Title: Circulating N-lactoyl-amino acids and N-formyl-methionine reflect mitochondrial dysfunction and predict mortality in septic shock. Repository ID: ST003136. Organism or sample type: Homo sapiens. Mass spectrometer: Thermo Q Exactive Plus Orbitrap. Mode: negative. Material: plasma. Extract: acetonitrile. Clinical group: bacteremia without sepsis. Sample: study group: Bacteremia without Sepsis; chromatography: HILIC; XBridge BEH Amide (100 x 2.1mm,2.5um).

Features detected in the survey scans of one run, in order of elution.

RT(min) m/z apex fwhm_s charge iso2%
3.07 143.991 4.1e4 20 - -
3.07 120.057 4.1e4 38 - -
3.10 116.973 2.2e5 34 - -
3.10 74.962 9.3e4 26 - -
3.10 118.970 7.5e4 28 - -
3.10 156.965 5.6e4 15 - -
3.10 99.957 4.3e4 27 - -
3.10 76.959 3.5e4 24 - -
3.12 306.058 4.6e5 6 - -
3.12 109.041 1.1e5 34 - -
3.12 192.990 6.5e4 5 - -
3.14 286.925 4.0e5 5 - -
3.14 288.922 3.9e5 6 - -
3.14 119.947 3.6e5 6 - -
3.14 250.949 1.6e5 6 - -
3.14 290.919 1.5e5 5 - -
3.14 121.944 1.2e5 6 - -
3.14 141.092 6.0e4 14 - -
3.14 195.087 5.8e4 11 - -
3.14 132.020 4.1e4 97 - -
3.16 268.801 5.6e5 10 - -
3.16 210.842 5.1e5 8 - -
3.16 270.798 3.9e5 10 - -
3.16 266.804 3.8e5 10 - -
3.16 154.881 3.6e5 8 - -
3.16 208.845 3.3e5 10 - -
3.16 581.241 3.1e5 7 1 -
3.16 212.839 2.5e5 10 - -
3.16 284.775 2.2e5 10 - -
3.16 197.808 2.1e5 19 - -
3.16 326.760 2.0e5 10 - -
3.16 195.811 1.8e5 16 - -
3.16 226.816 1.4e5 8 - -
3.16 282.778 1.4e5 11 - -
3.16 125.900 1.2e5 6 - -
3.16 476.182 1.2e5 10 - -
3.16 168.858 1.2e5 7 - -
3.16 272.795 1.1e5 11 - -
3.16 166.861 1.1e5 7 - -
3.16 324.762 1.0e5 10 - -
3.16 342.734 9.2e4 10 - -
3.16 224.819 8.9e4 10 - -
3.16 202.072 8.7e4 11 - -
3.16 617.218 8.4e4 6 1 -
3.16 303.083 8.3e4 11 - -
3.16 128.999 8.2e4 7 - -
3.16 344.731 8.1e4 10 - -
3.16 384.719 7.2e4 10 - -
3.16 228.813 7.1e4 6 - -
3.16 495.297 5.9e4 19 - -
3.16 493.245 5.9e4 6 - -
3.16 214.837 5.7e4 11 - -
3.16 402.690 5.5e4 10 - -
3.16 173.829 5.5e4 13 - -
3.16 400.692 5.4e4 10 - -
3.16 288.770 5.1e4 11 - -
3.16 158.021 5.0e4 11 - -
3.16 443.075 4.5e4 5 - -
3.16 159.030 4.3e4 37 - -
3.16 142.066 4.1e4 11 - -
3.16 458.651 3.8e4 8 - -
3.16 112.040 3.3e4 93 - -
3.16 295.086 2.9e4 10 - -
3.16 141.031 2.5e4 20 - -
3.18 315.042 5.1e5 14 1 -
3.18 484.284 4.9e5 10 1 33
3.18 85.030 3.9e5 29 - -
3.18 110.899 3.5e5 16 - -
3.18 507.223 2.4e5 7 1 -
3.18 343.995 2.2e5 13 - -
3.18 158.871 2.2e5 11 - -
3.18 221.030 2.1e5 12 - -
3.18 188.035 2.0e5 10 - -
3.18 280.037 2.0e5 10 - -
3.18 160.868 1.8e5 11 - -
3.18 194.906 1.6e5 45 - -
3.18 286.772 1.5e5 10 - -
3.18 182.032 1.2e5 10 - -
3.18 161.842 1.1e5 16 - -
3.18 92.026 1.1e5 44 - -
3.18 186.056 9.3e4 11 - -
3.18 199.805 8.2e4 19 - -
3.18 257.043 8.1e4 13 - -
3.18 200.987 8.1e4 14 - -
3.18 286.913 7.5e4 10 - -
3.18 465.250 7.3e4 14 - -
3.18 281.020 7.3e4 7 - -
3.18 201.027 7.2e4 6 - -
3.18 369.119 6.7e4 11 - -
3.18 144.045 6.3e4 10 - -
3.18 386.716 6.2e4 11 - -
3.18 373.102 6.2e4 12 - -
3.18 291.075 5.5e4 7 - -
3.18 163.840 5.4e4 14 - -
3.18 372.971 5.2e4 7 - -
3.18 130.996 5.2e4 7 - -
3.18 173.057 5.0e4 13 - -
3.18 156.043 5.0e4 14 - -
3.18 277.033 4.9e4 12 - -
3.18 259.040 4.9e4 11 - -
3.18 282.033 4.8e4 8 - -
3.18 520.165 4.8e4 10 - -
3.18 314.151 4.4e4 16 - -
3.18 246.044 4.4e4 12 - -
3.18 400.102 4.0e4 10 - -
3.18 199.011 3.8e4 11 - -
3.18 294.179 3.8e4 13 - -
3.18 300.749 3.6e4 13 - -
3.18 236.057 3.6e4 7 - -
3.18 218.094 3.5e4 13 - -
3.18 469.142 3.4e4 12 - -
3.18 94.005 3.4e4 77 - -
3.18 443.257 3.4e4 18 - -
3.18 82.030 2.7e4 15 - -
3.18 91.051 2.2e4 67 - -
3.18 123.020 2.2e4 17 - -
3.20 294.993 6.3e5 10 - -
3.20 108.902 5.9e5 14 - -
3.20 111.020 5.8e5 10 1 -
3.20 210.932 4.6e5 13 - -
3.20 123.902 4.5e5 18 - -
3.20 220.971 4.3e5 14 - -
3.20 98.967 4.1e5 12 - -
3.20 171.008 3.9e5 7 - -
3.20 169.834 3.9e5 14 - -
3.20 168.832 3.5e5 13 - -
3.20 167.837 3.4e5 14 - -
3.20 171.832 1.9e5 13 - -
3.20 371.105 1.5e5 14 - -
3.20 293.997 1.5e5 10 - -
3.20 328.757 1.4e5 10 - -
3.20 110.025 1.4e5 11 - -
3.20 209.934 1.2e5 11 - -
3.20 383.013 1.2e5 8 - -
3.20 137.892 1.0e5 16 - -
3.20 300.068 9.7e4 13 - -
3.20 488.193 9.4e4 12 - -
3.20 398.105 8.6e4 14 - -
3.20 342.078 8.6e4 11 - -
3.20 301.052 8.4e4 13 - -
3.20 329.153 7.9e4 13 - -
3.20 216.088 7.3e4 12 - -
3.20 170.997 7.3e4 10 - -
3.20 330.754 7.2e4 8 - -
3.20 313.120 7.1e4 13 - -
3.20 277.096 7.0e4 6 - -
3.20 195.103 6.9e4 14 - -
3.20 90.010 6.8e4 49 - -
3.20 170.829 6.4e4 13 - -
3.20 165.838 5.3e4 12 - -
3.20 340.737 5.0e4 8 3 -
3.20 433.236 4.7e4 10 - -
3.20 116.004 4.6e4 8 - -
3.20 175.025 4.6e4 12 - -
3.20 200.056 4.5e4 10 - -
3.20 202.961 4.3e4 11 - -
3.20 94.928 4.2e4 14 - -
3.20 140.035 3.9e4 13 - -
3.20 446.671 3.7e4 11 - -
3.20 192.088 3.6e4 13 - -
3.20 212.928 3.6e4 11 - -
3.20 204.030 3.6e4 12 - -
3.20 518.607 3.5e4 8 - -
3.20 382.721 3.1e4 7 - -
3.20 477.215 3.1e4 45 - -
3.20 303.068 3.1e4 12 - -
3.20 578.562 3.0e4 7 - -
3.20 172.040 3.0e4 10 - -
3.22 177.023 4.7e5 12 1 -
3.22 135.895 3.3e5 17 - -
3.22 219.037 3.1e5 13 - -
3.22 99.009 2.3e5 43 - -
3.22 176.039 1.8e5 14 - -
3.22 222.968 1.6e5 14 - -
3.22 125.900 1.5e5 7 - -
3.22 239.040 1.2e5 10 - -
3.22 188.093 1.2e5 16 - -
3.22 147.030 1.2e5 12 - -
3.22 214.028 1.1e5 11 - -
3.22 257.078 9.5e4 10 - -
3.22 261.088 9.2e4 7 - -
3.22 249.088 8.9e4 13 - -
3.22 127.897 6.5e4 17 - -
3.22 193.062 6.4e4 12 - -
3.22 135.971 5.6e4 65 - -
3.22 273.057 5.5e4 12 - -
3.22 186.002 5.4e4 8 - -
3.22 186.077 5.3e4 13 - -
3.22 191.029 5.2e4 12 - -
3.22 217.012 4.8e4 13 - -
3.22 442.142 4.6e4 13 - -
3.22 152.035 4.6e4 12 - -
3.22 444.674 4.4e4 12 - -
3.22 221.970 4.4e4 12 - -
3.22 346.118 4.3e4 13 - -
3.22 462.645 3.8e4 8 - -
3.22 460.648 3.6e4 12 - -
3.22 303.049 3.5e4 12 - -
3.22 385.010 3.4e4 6 - -
3.22 273.038 3.4e4 12 - -
3.22 122.976 2.9e4 15 - -
3.22 311.071 2.8e4 8 - -
3.22 132.030 2.6e4 6 - -
3.22 83.014 2.4e4 35 - -
3.22 282.935 2.4e4 11 - -
3.22 196.843 2.2e4 7 - -
3.24 132.868 4.3e5 46 - -
3.24 231.028 4.1e5 13 1 27
3.24 173.004 2.8e5 13 - -
3.24 279.052 1.4e5 10 - -
3.24 279.099 1.3e5 12 - -
3.24 115.004 1.2e5 16 - -
3.24 215.033 1.2e5 12 - -
3.24 134.061 1.0e5 8 - -
3.24 159.845 1.0e5 17 - -
3.24 193.024 9.3e4 16 - -
3.24 184.005 8.9e4 8 - -
3.24 199.002 7.2e4 14 - -
3.24 279.064 5.3e4 8 - -
3.24 442.677 4.8e4 8 - -
3.24 216.025 4.6e4 8 - -
3.24 241.031 4.6e4 12 - -
3.24 291.084 4.5e4 12 - -
3.24 122.036 3.8e4 58 - -
3.24 191.027 3.4e4 14 - -
3.24 252.979 3.4e4 12 - -
3.24 331.150 3.2e4 7 - -
3.24 255.114 2.6e4 13 - -
3.24 240.028 2.5e4 11 - -
3.24 223.050 2.3e4 8 - -
3.26 161.009 3.3e5 17 - -
3.26 312.909 3.0e5 14 1 40
3.26 245.061 1.7e5 8 - -
3.26 132.900 1.5e5 16 - -
3.26 275.036 1.2e5 13 - -
3.26 271.041 9.7e4 12 - -
3.26 149.025 8.9e4 10 - -
3.26 190.055 8.8e4 11 - -
3.26 278.975 8.2e4 13 - -
3.26 311.912 7.0e4 12 - -
3.26 262.060 6.1e4 13 - -
3.26 217.027 5.5e4 12 - -
3.26 339.109 4.9e4 14 - -
3.26 280.938 4.4e4 16 - -
3.26 302.065 4.3e4 11 - -
3.26 281.061 4.1e4 6 - -
3.26 300.968 4.1e4 21 - -
3.26 277.978 3.8e4 14 - -
3.26 243.046 3.6e4 8 - -
3.26 92.898 3.3e4 20 - -
3.28 330.919 6.4e5 15 1 44
3.28 181.000 4.4e5 16 - -
3.28 162.839 3.1e5 46 - -
3.28 276.978 2.5e5 13 - -
3.28 113.049 1.5e5 11 - -
3.28 93.010 1.5e5 221 - -
3.28 292.071 8.8e4 8 - -
3.28 175.001 7.3e4 14 - -
3.28 135.045 7.2e4 17 - -
3.28 221.053 5.7e4 13 - -
3.28 197.046 5.6e4 21 - -
3.28 267.109 5.6e4 10 - -
3.28 275.982 5.4e4 13 - -
3.28 334.913 3.6e4 7 - -
3.28 159.939 3.0e4 17 - -
3.30 164.058 2.1e5 10 - -
3.30 158.939 1.5e5 20 - -
3.30 329.923 1.4e5 13 - -
3.30 166.984 1.2e5 16 - -
3.30 136.863 1.2e5 42 - -
3.30 277.090 8.5e4 11 - -
3.30 250.982 6.0e4 16 - -
3.30 163.040 5.6e4 16 - -
3.30 148.022 4.8e4 8 - -
3.30 110.036 4.6e4 69 - -
3.30 509.276 4.3e4 23 - -
3.30 138.860 2.2e4 21 - -
3.30 294.032 2.2e4 5 - -
3.32 528.264 1.1e5 12 1 -
3.32 200.035 6.3e4 7 - -
3.32 259.921 4.8e4 35 - -
3.32 250.945 3.5e4 20 - -
3.32 135.945 2.8e4 14 - -
3.32 235.931 2.4e4 19 - -
3.34 276.932 1.2e5 27 - -
3.34 279.087 2.8e4 11 - -
3.34 275.935 2.7e4 23 - -
3.34 836.507 2.7e4 7 - -
3.34 221.067 2.2e4 6 - -
3.36 258.921 2.5e5 30 - -
3.36 257.925 6.0e4 46 - -
3.36 260.918 2.7e4 24 - -
3.36 96.960 2.4e4 16 - -
3.36 102.010 1.9e4 14 - -
3.38 737.787 2.4e4 7 - -
3.38 118.005 2.0e4 16 - -
3.38 784.337 2.0e4 9 - -
3.42 245.078 6.3e4 10 - -
3.42 187.019 6.1e4 11 - -
3.42 253.019 4.3e4 16 - -
3.44 157.037 6.3e5 9 1 -
3.44 185.022 1.8e5 11 - -
3.44 232.925 4.6e4 25 - -
3.44 162.042 2.2e4 9 - -
3.46 305.055 4.0e5 9 1 29
3.46 137.036 7.4e4 35 - -
3.46 114.031 5.9e4 10 - -
3.46 193.013 4.5e4 10 - -
3.46 97.005 3.9e4 10 - -
3.48 217.062 9.4e4 20 - -
3.48 248.024 2.7e4 11 - -
3.53 599.321 1.1e5 6 1 -
3.53 125.900 5.9e4 9 - -
3.55 619.289 5.3e5 6 1 9
3.55 597.306 1.2e5 5 - -
3.55 215.015 1.1e5 10 - -
3.55 785.003 2.4e4 18 - -
3.57 595.290 2.8e5 6 1 -
3.59 838.006 6.6e4 23 - -
3.59 125.900 6.3e4 10 - -
3.59 498.325 2.9e4 18 - -
3.59 409.986 2.0e4 6 - -
3.61 739.803 1.8e5 8 1 28
3.61 199.954 1.1e5 28 - -
3.61 569.274 6.0e4 5 - -
3.61 293.066 3.3e4 6 - -
3.61 944.511 2.6e4 23 - -
3.61 180.053 2.4e4 6 - -
3.61 168.989 2.1e4 17 - -
3.61 120.977 1.9e4 18 - -
3.63 77.016 3.6e5 8 - -
3.63 462.177 1.3e5 6 - -
3.63 262.620 1.0e5 6 - -
3.63 200.951 6.7e4 34 - -
3.63 836.008 4.6e4 23 - -
3.63 244.041 3.2e4 5 - -
3.63 282.991 2.6e4 5 - -
3.65 528.264 5.1e5 6 1 -
3.65 140.976 4.8e5 29 1 99
3.65 139.985 4.4e5 11 - -
3.65 195.976 2.7e5 28 - -
3.65 197.958 2.1e5 41 - -
3.65 197.973 1.2e5 31 - -
3.65 252.088 9.0e4 6 - -
3.65 159.103 7.0e4 12 - -
3.65 201.035 3.7e4 14 - -
3.65 167.035 3.5e4 13 - -
3.65 500.322 3.0e4 13 - -
3.65 120.038 2.7e4 16 - -
3.67 160.842 3.2e5 43 - -
3.67 89.970 2.4e5 31 - -
3.67 611.381 5.0e4 9 - -
3.67 138.988 4.3e4 25 - -
3.67 288.778 3.9e4 18 - -
3.67 282.252 3.5e4 19 - -
3.67 248.980 3.5e4 14 - -
3.67 258.975 2.9e4 18 - -
3.67 125.024 2.2e4 15 - -
3.67 158.847 2.2e4 24 - -
3.69 87.973 3.3e5 32 - -
3.69 74.940 1.9e5 28 - -
3.69 193.979 1.9e5 26 - -
3.69 145.062 1.9e5 6 - -
3.69 127.015 1.7e5 20 - -
3.69 144.970 1.6e5 28 - -
3.69 125.946 1.2e5 23 - -
3.69 123.949 1.2e5 32 - -
3.69 114.056 1.1e5 14 - -
3.69 299.081 1.1e5 7 - -
3.69 120.049 8.4e4 14 - -
3.69 168.030 7.9e4 6 - -
3.69 108.920 7.8e4 26 - -
3.69 171.066 7.2e4 17 - -
3.69 291.210 6.3e4 10 - -
3.69 126.056 3.8e4 16 - -
3.69 356.983 3.8e4 14 - -
3.69 94.991 2.5e4 16 - -
3.72 128.035 7.6e5 10 1 -
3.72 112.999 6.2e5 11 1 11
3.72 131.035 5.3e5 10 - -
3.72 119.045 3.8e5 14 - -
3.72 145.051 3.6e5 10 - -
3.72 105.019 3.6e5 10 - -
3.72 173.082 3.0e5 10 - -
3.72 158.082 2.9e5 12 - -
3.72 159.066 2.8e5 10 - -
3.72 187.098 2.7e5 10 - -
3.72 222.077 2.1e5 5 - -
3.72 182.028 2.1e5 7 - -
3.72 108.030 1.9e5 11 - -
3.72 112.015 1.7e5 14 - -
3.72 126.031 1.7e5 15 - -
3.72 178.051 1.5e5 11 - -
3.72 283.082 1.3e5 5 - -
3.72 166.018 1.3e5 5 - -
3.72 125.036 1.2e5 11 - -
3.72 286.115 1.2e5 6 - -
3.72 203.050 9.6e4 7 - -
3.72 123.048 9.4e4 12 - -
3.72 156.067 9.1e4 16 - -
